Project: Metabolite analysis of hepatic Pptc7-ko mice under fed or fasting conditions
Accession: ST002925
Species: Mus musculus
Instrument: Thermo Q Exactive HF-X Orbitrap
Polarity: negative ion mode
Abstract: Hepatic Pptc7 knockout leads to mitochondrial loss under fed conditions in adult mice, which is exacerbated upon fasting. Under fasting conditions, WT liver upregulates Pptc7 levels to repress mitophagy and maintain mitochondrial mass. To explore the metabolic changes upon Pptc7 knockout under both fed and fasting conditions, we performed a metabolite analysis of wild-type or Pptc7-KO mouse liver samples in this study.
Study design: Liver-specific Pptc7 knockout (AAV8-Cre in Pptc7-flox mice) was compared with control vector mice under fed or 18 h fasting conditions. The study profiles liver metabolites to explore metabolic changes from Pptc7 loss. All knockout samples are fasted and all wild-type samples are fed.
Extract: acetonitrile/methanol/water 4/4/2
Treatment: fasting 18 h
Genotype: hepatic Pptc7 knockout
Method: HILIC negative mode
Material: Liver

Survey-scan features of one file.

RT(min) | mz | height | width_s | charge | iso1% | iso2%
10.43 | 292.8913 | 2.5e6 | 9 | - | - | -
10.43 | 314.9301 | 1.9e6 | 11 | - | - | -
10.43 | 370.8684 | 1.8e6 | 7 | 1 | 25 | 20
10.43 | 210.9310 | 1.5e6 | 20 | - | - | -
10.43 | 336.8984 | 1.5e6 | 21 | - | - | -
10.43 | 286.9117 | 1.3e6 | 9 | - | - | -
10.43 | 233.9238 | 1.3e6 | 21 | 1 | 11 | -
10.43 | 315.9268 | 1.3e6 | 9 | 1 | 10 | -
10.43 | 91.0291 | 1.1e6 | 19 | 1 | 6 | -
10.43 | 234.9211 | 1.0e6 | 20 | - | - | -
10.43 | 244.0823 | 9.5e5 | 5 | 1 | 10 | -
10.43 | 288.9087 | 6.5e5 | 9 | - | - | -
10.43 | 373.8972 | 6.5e5 | 7 | - | - | -
10.43 | 311.9014 | 6.0e5 | 9 | - | - | -
10.43 | 430.8351 | 5.8e5 | 7 | 1 | 29 | -
10.43 | 293.8907 | 5.1e5 | 9 | - | - | -
10.43 | 157.0133 | 2.0e6 | 3 | 1 | 7 | -
10.43 | 292.9457 | 1.4e6 | 22 | - | - | -
10.43 | 404.1043 | 1.3e6 | 9 | 1 | 14 | 9
10.43 | 103.0390 | 1.3e6 | 3 | - | - | -
10.43 | 187.0604 | 1.2e6 | 5 | 1 | 8 | -
10.43 | 112.0505 | 7.5e5 | 2 | - | - | -
10.43 | 140.9854 | 5.2e5 | 7 | - | - | -
10.43 | 455.0972 | 5.1e5 | 3 | - | - | -
10.44 | 320.0919 | 3.1e6 | 5 | 1 | 12 | 4
10.44 | 410.5632 | 1.7e6 | 4 | 2 | 26 | -
10.44 | 189.0761 | 9.8e5 | 5 | 1 | 9 | -
10.44 | 347.1028 | 7.9e5 | 6 | 1 | 15 | -
10.44 | 140.9076 | 6.3e5 | 7 | - | - | -
10.44 | 154.8759 | 6.0e5 | 3 | - | - | -
10.46 | 116.0244 | 1.3e6 | 2 | - | - | -
10.47 | 134.8937 | 3.3e6 | 6 | - | - | -
10.47 | 212.0646 | 2.1e6 | 5 | 1 | 7 | -
10.47 | 283.1134 | 1.3e6 | 3 | 1 | 11 | -
10.47 | 154.9648 | 1.2e6 | 3 | - | - | -
10.47 | 304.0271 | 9.8e5 | 5 | - | - | -
10.48 | 79.9563 | 1.9e6 | 2 | - | - | -
10.48 | 224.0535 | 1.0e6 | 4 | - | - | -
10.48 | 295.0966 | 9.5e5 | 4 | - | - | -
10.48 | 309.0938 | 5.9e5 | 3 | - | - | -
10.49 | 112.0506 | 2.4e6 | 9 | 1 | 6 | -
10.49 | 245.1138 | 5.2e5 | 6 | - | - | -
10.50 | 152.9855 | 1.5e6 | 4 | - | - | -
10.50 | 142.0500 | 1.5e6 | 5 | - | - | -
10.50 | 165.0187 | 8.8e5 | 4 | - | - | -
10.50 | 140.0707 | 7.2e5 | 4 | - | - | -
10.51 | 160.0606 | 2.0e6 | 4 | 1 | 6 | -
10.51 | 207.0139 | 2.0e6 | 5 | - | - | -
10.51 | 158.0814 | 1.8e6 | 4 | - | - | -
10.51 | 265.0674 | 1.5e6 | 4 | - | - | -
10.51 | 100.0754 | 1.0e6 | 3 | - | - | -
10.52 | 301.9971 | 3.1e6 | 4 | 1 | 16 | -
10.52 | 280.0492 | 8.9e5 | 3 | - | - | -
10.52 | 439.9987 | 7.4e5 | 4 | - | - | -
10.53 | 188.2203 | 3.6e6 | 4 | 1 | 10 | -
10.53 | 210.0376 | 2.6e6 | 4 | - | - | -
10.53 | 285.9871 | 8.2e5 | 4 | - | - | -
10.53 | 273.0339 | 8.1e5 | 5 | - | - | -
10.53 | 188.8242 | 7.5e5 | 4 | - | - | -
10.53 | 188.6882 | 7.3e5 | 3 | - | - | -
10.54 | 399.1015 | 1.2e6 | 3 | 1 | 21 | -
10.54 | 216.9437 | 1.0e6 | 3 | - | - | -
10.54 | 270.0592 | 5.9e5 | 4 | - | - | -
10.54 | 344.0106 | 5.7e5 | 4 | - | - | -
10.55 | 266.0335 | 2.7e6 | 4 | - | - | -
10.55 | 108.0113 | 9.8e5 | 2 | - | - | -
10.55 | 199.0221 | 7.2e5 | 3 | - | - | -
10.56 | 84.9501 | 4.9e6 | 7 | - | - | -
10.56 | 272.0176 | 1.2e6 | 4 | - | - | -
10.56 | 188.6910 | 1.2e6 | 3 | - | - | -
10.56 | 187.4241 | 1.1e6 | 4 | - | - | -
10.56 | 231.0616 | 6.2e5 | 5 | - | - | -
10.56 | 100.0757 | 4.7e6 | 4 | 1 | 6 | -
10.56 | 134.8937 | 3.7e6 | 8 | - | - | -
10.56 | 189.0534 | 3.3e6 | 5 | - | - | -
10.56 | 377.1199 | 3.0e6 | 4 | 1 | 24 | -
10.56 | 227.0227 | 2.4e6 | 4 | - | - | -
10.56 | 116.0244 | 1.5e6 | 12 | - | - | -
10.56 | 126.0551 | 1.4e6 | 5 | - | - | -
10.56 | 417.1454 | 9.6e5 | 2 | - | - | -
10.56 | 432.5763 | 8.5e5 | 3 | 2 | 44 | -
10.57 | 249.0547 | 4.4e6 | 5 | 1 | 9 | 32
10.57 | 414.5462 | 2.1e6 | 3 | - | - | -
10.57 | 808.1184 | 2.0e6 | 4 | 1 | 31 | -
10.57 | 91.0291 | 8.8e5 | 3 | - | - | -
10.57 | 171.0768 | 8.2e5 | 5 | - | - | -
10.57 | 415.0478 | 5.2e5 | 3 | - | - | -
10.58 | 518.0997 | 1.9e6 | 3 | 2 | 34 | -
10.58 | 291.0766 | 1.1e6 | 4 | - | - | -
10.58 | 150.0334 | 8.9e5 | 3 | - | - | -
10.59 | 168.9803 | 2.6e6 | 5 | - | - | -
10.59 | 143.0340 | 2.2e6 | 4 | - | - | -
10.59 | 231.0983 | 1.5e6 | 5 | - | - | -
10.59 | 382.0997 | 1.4e6 | 5 | - | - | -
10.59 | 265.0191 | 1.4e6 | 4 | - | - | -
10.59 | 457.1697 | 9.7e5 | 3 | - | - | -
10.59 | 260.9706 | 9.6e5 | 4 | - | - | -
10.59 | 169.0071 | 8.5e5 | 5 | - | - | -
10.59 | 331.0839 | 8.0e5 | 2 | - | - | -
10.59 | 215.0321 | 6.3e5 | 4 | - | - | -
10.60 | 103.0390 | 3.2e6 | 3 | 1 | 6 | -
10.60 | 433.5386 | 2.2e6 | 3 | 2 | 34 | -
10.60 | 130.0500 | 1.5e6 | 4 | - | - | -
10.60 | 242.0514 | 1.2e6 | 2 | - | - | -
10.60 | 337.1007 | 1.1e6 | 4 | - | - | -
10.60 | 318.0763 | 7.7e5 | 2 | - | - | -
10.60 | 346.1075 | 7.5e5 | 3 | - | - | -
10.60 | 349.0947 | 6.7e5 | 2 | - | - | -
10.60 | 517.2082 | 6.2e5 | 3 | - | - | -
10.60 | 442.5438 | 5.8e5 | 2 | - | - | -
10.61 | 87.0077 | 1.6e6 | 7 | - | - | -
10.61 | 190.0148 | 1.2e6 | 5 | - | - | -
10.61 | 113.0234 | 1.2e6 | 6 | - | - | -
10.61 | 222.0614 | 5.7e5 | 3 | - | - | -
10.62 | 281.9774 | 2.6e6 | 5 | - | - | -
10.62 | 115.0390 | 2.0e6 | 6 | 1 | 12 | 86
10.62 | 191.0189 | 1.7e6 | 6 | - | - | -
10.62 | 119.9751 | 9.7e5 | 4 | - | - | -
10.62 | 91.0290 | 9.2e5 | 3 | - | - | -
10.62 | 335.0781 | 7.0e5 | 3 | - | - | -
10.62 | 203.9998 | 6.4e5 | 4 | - | - | -
10.62 | 88.9869 | 5.1e5 | 5 | - | - | -
10.63 | 133.0132 | 4.7e6 | 9 | - | - | -
10.63 | 84.9501 | 4.2e6 | 5 | - | - | -
10.63 | 481.0499 | 3.0e6 | 3 | 1 | 19 | -
10.63 | 310.1017 | 2.4e6 | 5 | 1 | 13 | -
10.63 | 580.0461 | 2.0e6 | 4 | 1 | 18 | -
10.63 | 321.0489 | 1.2e6 | 4 | - | - | -
10.63 | 207.9372 | 8.6e5 | 4 | - | - | -
10.63 | 137.9857 | 8.5e5 | 4 | - | - | -
10.63 | 348.0866 | 8.4e5 | 4 | - | - | -
10.63 | 254.9814 | 6.9e5 | 4 | - | - | -
10.63 | 202.9423 | 6.7e5 | 4 | - | - | -
10.63 | 278.5283 | 5.7e5 | 3 | - | - | -
10.63 | 244.1300 | 5.2e5 | 4 | - | - | -
10.64 | 560.0801 | 4.0e6 | 4 | 1 | 16 | -
10.64 | 207.0140 | 3.6e6 | 4 | 1 | 6 | -
10.64 | 116.0342 | 3.4e6 | 2 | - | - | -
10.64 | 153.9806 | 2.7e6 | 4 | - | - | -
10.64 | 388.0452 | 1.8e6 | 3 | - | - | -
10.64 | 195.9052 | 1.7e6 | 4 | 1 | 10 | -
10.64 | 270.1093 | 1.7e6 | 5 | 1 | 15 | -
10.64 | 392.5651 | 1.6e6 | 3 | - | - | -
10.64 | 75.0077 | 1.4e6 | 5 | - | - | -
10.64 | 287.8035 | 9.8e5 | 5 | - | - | -
10.64 | 636.0419 | 9.6e5 | 3 | - | - | -
10.64 | 272.8829 | 8.0e5 | 4 | - | - | -
10.64 | 114.9352 | 6.9e5 | 3 | - | - | -
10.64 | 305.0444 | 6.9e5 | 7 | - | - | -
10.64 | 399.0261 | 6.6e5 | 3 | - | - | -
10.64 | 192.9107 | 6.0e5 | 4 | - | - | -
10.64 | 288.4321 | 6.0e5 | 4 | - | - | -
10.65 | 251.0033 | 4.5e6 | 4 | - | - | -
10.65 | 103.0390 | 4.1e6 | 4 | - | - | -
10.65 | 85.0284 | 3.0e6 | 4 | - | - | -
10.65 | 232.0823 | 1.0e6 | 5 | - | - | -
10.65 | 250.0070 | 1.0e6 | 4 | - | - | -
10.65 | 165.0396 | 9.9e5 | 5 | - | - | -
10.65 | 257.0334 | 9.8e5 | 4 | - | - | -
10.65 | 246.9547 | 8.9e5 | 4 | - | - | -
10.65 | 605.1096 | 8.5e5 | 2 | - | - | -
10.65 | 209.0298 | 7.2e5 | 4 | - | - | -
10.65 | 111.0077 | 6.7e5 | 4 | - | - | -
10.65 | 422.9176 | 5.7e5 | 3 | - | - | -
10.65 | 175.0602 | 5.6e5 | 5 | - | - | -
10.65 | 494.0469 | 5.1e5 | 3 | - | - | -
10.66 | 273.0379 | 5.0e6 | 4 | 1 | 10 | -
10.66 | 628.0562 | 4.6e6 | 3 | 1 | 25 | -
10.66 | 389.5159 | 3.2e6 | 3 | 2 | 28 | -
10.66 | 163.0239 | 1.7e6 | 6 | - | - | -
10.66 | 166.0171 | 1.6e6 | 7 | - | - | -
10.66 | 328.9809 | 1.4e6 | 4 | - | - | -
10.66 | 350.5275 | 9.8e5 | 3 | 2 | 34 | -
10.66 | 310.9015 | 7.8e5 | 4 | - | - | -
10.66 | 762.0286 | 7.4e5 | 3 | - | - | -
10.66 | 152.0014 | 6.5e5 | 6 | - | - | -
10.66 | 563.0680 | 6.1e5 | 3 | - | - | -
10.66 | 202.9775 | 5.3e5 | 3 | - | - | -
10.67 | 205.0711 | 4.4e6 | 4 | 1 | 8 | -
10.67 | 406.0013 | 2.7e6 | 3 | 1 | 19 | -
10.67 | 177.0396 | 2.2e6 | 4 | - | - | -
10.67 | 378.0863 | 1.8e6 | 3 | - | - | -
10.67 | 425.5685 | 1.6e6 | 3 | 2 | 30 | -
10.67 | 233.9238 | 1.0e6 | 4 | - | - | -
10.67 | 172.0243 | 9.3e5 | 5 | - | - | -
10.67 | 245.0774 | 8.7e5 | 3 | - | - | -
10.67 | 557.0796 | 8.2e5 | 4 | - | - | -
10.67 | 111.0189 | 8.1e5 | 4 | - | - | -
10.67 | 154.0137 | 7.5e5 | 5 | - | - | -
10.67 | 101.0597 | 7.5e5 | 5 | - | - | -
10.68 | 136.9903 | 3.5e6 | 5 | - | - | -
10.68 | 366.0431 | 1.6e6 | 6 | - | - | -
10.68 | 190.0350 | 1.4e6 | 5 | - | - | -
10.68 | 420.5491 | 8.9e5 | 4 | - | - | -
10.68 | 289.1049 | 8.2e5 | 3 | - | - | -
10.68 | 443.1253 | 5.5e5 | 3 | - | - | -
10.69 | 262.0931 | 2.5e6 | 4 | - | - | -
10.69 | 286.0936 | 9.4e5 | 4 | - | - | -
10.69 | 273.9656 | 5.8e5 | 5 | - | - | -
10.70 | 87.0440 | 2.5e6 | 2 | 1 | 11 | -
10.70 | 228.0985 | 1.9e6 | 5 | - | - | -
10.70 | 143.0452 | 1.9e6 | 5 | - | - | -
10.70 | 160.0065 | 1.7e6 | 5 | - | - | -
10.70 | 210.0878 | 1.6e6 | 5 | - | - | -
10.70 | 349.0887 | 8.2e5 | 4 | - | - | -
10.71 | 254.0778 | 3.6e6 | 5 | - | - | -
10.71 | 635.1424 | 2.9e6 | 5 | 1 | 30 | -
10.71 | 237.0361 | 2.0e6 | 5 | - | - | -
10.71 | 357.1037 | 1.8e6 | 9 | - | - | -
10.71 | 306.4304 | 1.4e6 | 5 | - | - | -
10.71 | 307.3954 | 1.1e6 | 6 | - | - | -
10.71 | 304.7655 | 1.1e6 | 4 | - | - | -
10.71 | 344.0319 | 1.0e6 | 6 | - | - | -
10.71 | 260.0883 | 9.3e5 | 5 | - | - | -
10.71 | 410.0500 | 7.8e5 | 6 | - | - | -
10.71 | 76.5210 | 7.5e5 | 4 | - | - | -
10.71 | 468.1285 | 6.7e5 | 6 | - | - | -
10.71 | 200.0558 | 6.7e5 | 4 | - | - | -
10.71 | 307.6722 | 6.7e5 | 5 | - | - | -
10.71 | 98.0237 | 5.3e5 | 4 | - | - | -
10.72 | 101.0234 | 4.0e6 | 9 | - | - | -
10.72 | 146.0581 | 2.6e6 | 4 | - | - | -
10.72 | 101.0710 | 1.8e6 | 4 | - | - | -
10.72 | 177.0331 | 1.2e6 | 5 | - | - | -
10.72 | 291.1314 | 1.0e6 | 3 | - | - | -
10.72 | 113.0234 | 9.9e5 | 4 | - | - | -
10.72 | 305.7954 | 8.2e5 | 5 | - | - | -
10.72 | 129.0376 | 8.1e5 | 5 | - | - | -
10.72 | 281.0627 | 7.1e5 | 5 | - | - | -
10.72 | 197.0560 | 6.2e5 | 5 | - | - | -
10.72 | 84.0444 | 5.8e5 | 5 | - | - | -
10.72 | 303.6179 | 5.4e5 | 2 | - | - | -
10.72 | 304.4841 | 5.2e5 | 5 | - | - | -
10.73 | 313.1129 | 7.9e5 | 6 | - | - | -
10.73 | 109.0396 | 6.2e5 | 4 | - | - | -
10.73 | 241.0491 | 5.7e5 | 5 | - | - | -
10.74 | 227.0643 | 2.4e6 | 5 | - | - | -
10.74 | 788.0895 | 1.4e6 | 3 | 1 | 36 | -
10.74 | 808.0642 | 1.3e6 | 3 | - | - | -
10.74 | 421.5391 | 1.2e6 | 3 | - | - | -
10.74 | 790.0536 | 5.5e5 | 3 | - | - | -
10.74 | 125.0346 | 5.2e5 | 5 | - | - | -
10.75 | 393.5407 | 2.0e6 | 4 | 2 | 25 | -
10.75 | 319.0265 | 1.6e6 | 6 | - | - | -
10.75 | 99.0441 | 1.4e6 | 4 | - | - | -
10.75 | 158.9108 | 9.2e5 | 2 | - | - | -
10.75 | 451.5218 | 6.3e5 | 4 | - | - | -
10.75 | 156.0658 | 6.1e5 | 5 | - | - | -
10.76 | 143.0339 | 1.6e6 | 4 | - | - | -
10.76 | 260.9706 | 1.1e6 | 3 | - | - | -
10.76 | 145.1762 | 1.0e6 | 4 | - | - | -
10.76 | 224.0406 | 1.0e6 | 3 | - | - | -
10.76 | 91.0291 | 8.4e5 | 6 | - | - | -
10.76 | 216.0507 | 8.0e5 | 4 | - | - | -
10.76 | 134.8935 | 2.6e6 | 4 | 1 | 13 | 33
10.76 | 239.0339 | 9.3e5 | 4 | - | - | -
10.76 | 253.0495 | 8.4e5 | 8 | - | - | -
10.77 | 88.0393 | 3.5e6 | 3 | - | - | -
10.77 | 132.6376 | 7.5e5 | 5 | - | - | -
10.77 | 211.0372 | 7.3e5 | 4 | - | - | -
10.78 | 71.0127 | 4.7e6 | 6 | 1 | 3 | -
10.78 | 535.0371 | 3.7e6 | 4 | 1 | 15 | -
10.78 | 114.0550 | 1.6e6 | 11 | - | - | -
10.78 | 234.9210 | 8.7e5 | 7 | - | - | -
10.78 | 275.0214 | 7.8e5 | 4 | - | - | -
10.78 | 133.3905 | 7.5e5 | 5 | 3 | 30 | -
10.78 | 188.1033 | 7.1e5 | 4 | - | - | -
10.79 | 72.9920 | 2.6e6 | 6 | - | - | -
10.79 | 232.9388 | 1.9e6 | 4 | - | - | -
10.79 | 217.9913 | 9.6e5 | 3 | - | - | -
10.79 | 210.9311 | 9.3e5 | 3 | - | - | -
10.79 | 355.0881 | 8.2e5 | 9 | - | - | -
10.79 | 331.9474 | 5.4e5 | 3 | - | - | -
10.80 | 146.9649 | 3.0e6 | 4 | - | - | -
10.80 | 208.9340 | 2.1e6 | 4 | - | - | -
10.80 | 310.9018 | 2.0e6 | 5 | - | - | -
10.80 | 292.8913 | 1.8e6 | 4 | - | - | -
10.80 | 96.9751 | 1.7e6 | 8 | - | - | -
10.80 | 313.9307 | 1.4e6 | 3 | - | - | -
10.80 | 292.9457 | 1.4e6 | 5 | - | - | -
10.80 | 336.8983 | 1.3e6 | 6 | 1 | 21 | 19
10.80 | 233.9238 | 1.2e6 | 6 | - | - | -
10.80 | 370.8684 | 1.0e6 | 5 | 1 | 22 | -
10.80 | 91.0291 | 1.0e6 | 8 | - | - | -
10.80 | 216.0983 | 6.4e5 | 3 | - | - | -
10.80 | 236.9528 | 5.7e5 | 4 | - | - | -
10.80 | 133.4701 | 5.4e5 | 6 | - | - | -
10.80 | 384.9568 | 5.3e5 | 3 | - | - | -
10.81 | 231.0982 | 2.0e6 | 5 | 1 | 12 | -
10.81 | 308.9918 | 1.9e6 | 5 | - | - | -
10.81 | 123.9010 | 1.1e6 | 12 | - | - | -
10.81 | 187.0240 | 5.2e5 | 3 | - | - | -
10.82 | 161.0559 | 1.9e6 | 4 | - | - | -
10.82 | 173.0811 | 8.9e5 | 6 | - | - | -
10.82 | 460.5894 | 6.8e5 | 4 | 2 | 52 | -
10.82 | 386.9690 | 6.1e5 | 3 | - | - | -
10.82 | 132.9328 | 6.1e5 | 7 | - | - | -
10.83 | 236.9875 | 4.4e6 | 8 | - | - | -
10.83 | 317.1351 | 1.7e6 | 3 | - | - | -
10.83 | 235.9912 | 1.2e6 | 4 | - | - | -
10.83 | 154.8758 | 7.8e5 | 8 | - | - | -
10.83 | 300.1085 | 7.3e5 | 3 | - | - | -
10.83 | 155.1241 | 5.9e5 | 7 | - | - | -
10.83 | 122.9747 | 5.9e5 | 3 | - | - | -
10.84 | 145.9306 | 4.4e6 | 6 | 1 | 6 | -
10.84 | 146.1577 | 3.3e6 | 2 | - | - | -
10.84 | 207.9551 | 3.3e6 | 3 | - | - | -
10.84 | 314.9650 | 2.2e6 | 3 | - | - | -
10.84 | 272.8830 | 2.0e6 | 5 | - | - | -
10.84 | 73.9824 | 1.4e6 | 6 | - | - | -
10.84 | 195.9051 | 1.3e6 | 8 | - | - | -
10.84 | 180.9899 | 1.3e6 | 3 | - | - | -
10.84 | 564.1776 | 1.2e6 | 3 | - | - | -
10.84 | 74.0643 | 1.0e6 | 3 | - | - | -
10.84 | 320.0107 | 1.0e6 | 5 | - | - | -
10.84 | 316.1762 | 9.5e5 | 5 | - | - | -
10.84 | 565.9073 | 9.0e5 | 2 | - | - | -
10.84 | 114.0186 | 7.0e5 | 3 | - | - | -
10.84 | 574.0590 | 5.9e5 | 4 | - | - | -
10.84 | 330.0139 | 5.8e5 | 4 | - | - | -
10.84 | 584.0209 | 5.6e5 | 4 | - | - | -
10.84 | 363.0754 | 5.3e5 | 2 | - | - | -
10.84 | 78.9578 | 5.2e5 | 8 | - | - | -
10.85 | 278.0878 | 9.8e5 | 5 | - | - | -
10.85 | 247.9897 | 8.9e5 | 5 | - | - | -
10.85 | 306.1192 | 8.0e5 | 4 | - | - | -
10.85 | 113.0346 | 7.4e5 | 5 | - | - | -
10.86 | 156.0267 | 2.4e6 | 4 | - | - | -
10.86 | 643.0249 | 1.9e6 | 4 | 1 | 24 | -
10.86 | 721.0022 | 9.1e5 | 4 | 1 | 29 | -
10.86 | 216.0508 | 7.0e5 | 4 | - | - | -
10.86 | 172.0605 | 5.4e5 | 3 | - | - | -
10.87 | 170.0118 | 3.7e6 | 4 | - | - | -
10.88 | 462.0314 | 4.6e6 | 4 | 1 | 15 | 16
10.88 | 279.0719 | 1.9e6 | 4 | - | - | -
10.88 | 230.5117 | 1.0e6 | 4 | - | - | -
10.88 | 309.0827 | 9.8e5 | 4 | - | - | -
10.88 | 422.0871 | 7.4e5 | 4 | - | - | -
10.88 | 88.9869 | 6.1e5 | 4 | - | - | -
10.88 | 397.9883 | 5.9e5 | 5 | - | - | -
10.88 | 603.0035 | 5.8e5 | 5 | - | - | -
10.88 | 99.0077 | 5.8e5 | 9 | - | - | -
10.88 | 168.0269 | 2.6e6 | 6 | - | - | -
10.88 | 147.0419 | 1.9e6 | 5 | - | - | -
10.88 | 228.0484 | 1.6e6 | 6 | - | - | -
10.88 | 315.0809 | 1.5e6 | 4 | - | - | -
10.88 | 221.0662 | 1.4e6 | 5 | - | - | -
10.88 | 613.1397 | 1.4e6 | 4 | 1 | 28 | -
10.88 | 245.9707 | 1.1e6 | 6 | - | - | -
10.88 | 183.9700 | 9.4e5 | 5 | - | - | -
10.88 | 460.5273 | 9.0e5 | 2 | - | - | -
10.88 | 809.1545 | 8.6e5 | 2 | - | - | -
10.88 | 485.1016 | 6.8e5 | 4 | - | - | -
10.89 | 254.9908 | 2.7e6 | 4 | - | - | -
10.89 | 115.0390 | 2.3e6 | 5 | 1 | 8 | -
10.89 | 335.0647 | 1.3e6 | 4 | - | - | -
10.89 | 406.0922 | 9.9e5 | 4 | - | - | -
10.89 | 159.0288 | 8.6e5 | 5 | - | - | -
10.89 | 85.0284 | 6.9e5 | 6 | - | - | -
10.90 | 265.0563 | 1.0e6 | 4 | - | - | -
10.90 | 114.0187 | 8.1e5 | 5 | - | - | -
10.90 | 132.9866 | 7.8e5 | 4 | - | - | -
10.90 | 624.5655 | 5.5e5 | 3 | - | - | -
10.91 | 394.1258 | 1.0e6 | 4 | - | - | -
10.91 | 88.9870 | 7.2e5 | 4 | - | - | -
10.91 | 114.9353 | 6.7e5 | 2 | - | - | -
10.92 | 84.9501 | 3.9e6 | 5 | - | - | -
10.92 | 355.0879 | 3.4e6 | 4 | 1 | 14 | -
10.92 | 662.6037 | 2.3e6 | 3 | - | - | -
10.92 | 133.1112 | 1.6e6 | 4 | - | - | -
10.92 | 91.0291 | 8.9e5 | 7 | - | - | -
10.92 | 562.0357 | 7.8e5 | 3 | - | - | -
10.92 | 744.1052 | 6.5e5 | 4 | - | - | -
10.92 | 446.0368 | 5.1e5 | 3 | - | - | -
10.93 | 254.9814 | 2.6e6 | 4 | - | - | -
10.93 | 135.0289 | 1.9e6 | 14 | - | - | -
10.93 | 165.0396 | 1.5e6 | 14 | - | - | -
10.93 | 231.0870 | 1.1e6 | 3 | - | - | -
10.93 | 267.0657 | 8.0e5 | 4 | - | - | -
10.93 | 661.0735 | 6.9e5 | 5 | - | - | -
10.93 | 96.9678 | 6.3e5 | 6 | - | - | -
10.94 | 350.0913 | 4.2e6 | 4 | - | - | -
10.94 | 209.0297 | 1.6e6 | 12 | - | - | -
10.94 | 380.1018 | 9.3e5 | 3 | - | - | -
10.94 | 408.0106 | 6.7e5 | 4 | - | - | -
10.95 | 258.0380 | 2.2e6 | 5 | - | - | -
10.95 | 352.0706 | 1.8e6 | 4 | - | - | -
10.95 | 480.0772 | 8.7e5 | 6 | - | - | -
10.95 | 171.0056 | 5.4e5 | 4 | - | - | -
10.96 | 349.0435 | 1.2e6 | 3 | - | - | -
10.96 | 344.4902 | 8.9e5 | 3 | - | - | -
10.96 | 211.0007 | 6.9e5 | 5 | - | - | -
10.97 | 450.0287 | 1.5e6 | 4 | - | - | -
10.97 | 347.9743 | 1.1e6 | 3 | - | - | -
10.97 | 96.9685 | 1.0e6 | 5 | - | - | -
10.97 | 653.1397 | 7.5e5 | 6 | - | - | -
10.97 | 444.0322 | 5.3e5 | 4 | - | - | -
10.98 | 78.9580 | 3.0e6 | 4 | - | - | -
10.98 | 715.1006 | 2.3e6 | 4 | 1 | 27 | -
10.98 | 753.0860 | 1.8e6 | 5 | 1 | 31 | -
